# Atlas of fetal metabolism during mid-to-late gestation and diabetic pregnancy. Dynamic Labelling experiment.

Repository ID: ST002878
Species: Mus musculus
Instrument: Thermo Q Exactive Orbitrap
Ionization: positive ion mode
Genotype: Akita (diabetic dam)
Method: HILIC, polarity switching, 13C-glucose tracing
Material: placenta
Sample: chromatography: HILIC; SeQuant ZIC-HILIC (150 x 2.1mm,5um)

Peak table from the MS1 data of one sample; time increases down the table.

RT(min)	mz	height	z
0.18	610.7663	5.1e3	-
0.24	544.7946	5.1e3	-
0.24	672.7659	2.7e3	-
0.24	194.1283	1.6e3	-
0.30	504.8026	8.2e3	-
0.30	400.8359	5.5e3	-
0.30	460.8391	2.2e3	-
0.30	240.1219	2.0e3	-
0.35	103.9558	1.9e3	-
0.42	398.8390	1.9e4	-
0.42	438.8314	9.8e3	-
0.42	334.8642	7.3e3	-
0.42	265.1648	1.9e3	-
0.42	136.0865	1.8e3	-
0.47	332.8674	2.2e4	-
0.47	112.1268	2.7e3	-
0.47	126.0659	1.8e3	-
0.53	294.8722	1.2e4	-
0.53	456.7972	6.7e3	-
0.53	562.7607	2.8e3	-
0.53	120.9401	2.3e3	-
0.53	234.0886	2.1e3	-
0.53	498.7861	2.1e3	-
0.53	92.0578	2.0e3	-
0.58	148.0340	2.2e3	-
0.58	227.1265	2.0e3	-
0.58	91.0950	1.9e3	-
0.64	496.7891	3.3e3	-
0.70	292.8750	3.2e4	-
0.70	284.8621	9.8e3	-
0.70	390.8259	7.3e3	-
0.70	352.8305	6.0e3	-
0.70	113.1185	5.2e3	-
0.70	244.8697	3.2e3	-
0.70	408.7920	2.8e3	-
0.70	410.7886	2.7e3	-
0.76	80.9482	1.6e4	-
0.76	350.8334	1.1e4	-
0.76	292.0343	7.6e3	-
0.76	82.9452	7.6e3	-
